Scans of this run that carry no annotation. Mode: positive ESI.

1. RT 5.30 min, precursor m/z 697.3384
#mass/charge Int.
109.068 24
137.096 16
145.099 18
147.121 17
159.070 17
167.032 20
178.991 16
228.069 18
241.205 24
277.138 16
317.090 21
357.160 23
373.237 16
415.980 23
421.085 18
535.232 15
535.296 155
535.380 19
536.280 28
536.325 18
677.206 16
697.336 1000

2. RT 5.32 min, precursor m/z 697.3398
#mass/charge Int.
135.121 117
147.034 70
193.125 85
194.896 74
245.130 97
252.114 114
273.152 68
313.147 67
359.150 72
377.107 77
404.273 77
405.267 85
446.847 78
470.697 68
477.004 96
526.800 72
530.178 76
535.304 152
549.196 74
601.951 108
695.305 86
697.338 1000

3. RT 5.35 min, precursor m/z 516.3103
#mass/charge Int.
124.993 147
131.085 102
149.056 132
149.100 110
159.116 117
173.125 141
175.055 112
184.076 1000
185.076 112
258.105 105
263.075 112
272.128 103
280.006 103
292.125 123
311.098 113
325.115 130
373.184 103
383.183 106
457.996 119
481.171 120
485.213 115
501.353 103

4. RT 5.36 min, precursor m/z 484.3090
#mass/charge Int.
109.103 54
111.081 35
121.104 31
135.095 30
135.109 30
159.113 38
163.144 44
166.969 45
219.213 35
238.251 200
239.256 150
242.876 40
251.088 33
280.260 55
312.289 1000
313.294 203
319.126 34
330.306 82
359.200 31
389.205 32
444.060 30
484.315 31

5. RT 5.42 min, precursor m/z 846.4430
#mass/charge Int.
119.085 173
119.094 154
191.108 119
281.143 108
339.196 95
406.325 117
407.122 98
415.205 123
415.229 137
429.242 97
431.080 108
431.228 205
431.350 105
432.234 105
433.258 191
437.194 1000
438.204 164
438.246 144
446.215 116
447.208 89
706.949 97
720.532 99

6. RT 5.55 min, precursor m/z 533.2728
#mass/charge Int.
127.033 145
144.100 172
147.111 162
156.066 206
161.078 168
184.068 246
195.023 137
198.051 164
209.967 147
214.174 135
284.993 160
300.927 145
309.974 134
320.104 132
358.995 134
377.193 155
382.784 134
390.174 155
410.389 143
473.256 179
517.264 153
533.271 1000

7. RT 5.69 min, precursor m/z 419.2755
#mass/charge Int.
127.058 172
131.050 147
133.040 147
133.052 155
135.077 151
138.999 213
154.059 133
178.129 162
185.130 174
186.060 158
201.100 167
203.026 151
212.134 227
217.046 194
241.118 190
242.131 163
280.141 226
287.163 139
325.142 179
339.177 133
417.266 233
419.276 1000

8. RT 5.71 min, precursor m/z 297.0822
#mass/charge Int.
129.067 62
207.032 82
216.080 74
225.042 513
225.168 62
226.045 204
227.038 126
229.008 64
248.985 375
249.987 162
253.191 67
265.022 595
266.018 125
266.998 796
268.003 148
268.989 86
281.051 826
282.052 429
283.029 1000
283.084 136
284.037 239
285.031 250

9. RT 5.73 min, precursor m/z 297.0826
#mass/charge Int.
115.054 256
125.059 204
137.050 187
156.089 189
159.047 276
177.127 180
207.031 340
225.006 184
225.045 484
229.019 229
229.088 267
247.061 198
248.989 564
262.072 202
265.021 1000
266.019 184
267.006 831
268.012 224
281.045 802
282.053 549
283.030 842
284.029 658

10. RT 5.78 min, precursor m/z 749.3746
#mass/charge Int.
135.123 312
182.064 296
192.975 353
205.087 595
240.124 318
247.084 299
266.926 328
359.226 605
361.173 302
361.243 443
383.206 369
384.226 290
385.248 1000
387.252 678
389.266 436
391.137 306
391.241 338
413.242 404
422.678 299
499.905 312
587.331 761
588.337 630

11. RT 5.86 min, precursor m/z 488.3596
#mass/charge Int.
95.092 52
104.106 330
105.110 42
123.083 43
132.101 231
145.095 32
147.104 28
150.998 33
155.000 35
169.069 44
175.148 28
178.119 29
244.073 38
269.062 31
287.163 31
319.145 49
351.173 36
353.167 30
360.228 31
431.257 41
442.193 30
488.353 1000

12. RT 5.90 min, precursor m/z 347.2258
#mass/charge Int.
95.088 401
105.077 1000
107.090 569
129.076 582
131.094 699
133.102 627
135.129 356
145.102 678
160.113 380
165.137 500
170.116 370
171.116 428
185.114 432
185.136 373
187.113 390
189.125 528
215.157 462
223.160 373
303.288 377
304.287 480
331.239 404
331.279 380

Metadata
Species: Oculina patagonica
Instrument: maXis
This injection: method: C18 reversed phase, ESI positive, maXis Q-TOF; material: coral tissue; setting: 28 °C; treatment: coral with the two vibrios in the same membrane
Dataset: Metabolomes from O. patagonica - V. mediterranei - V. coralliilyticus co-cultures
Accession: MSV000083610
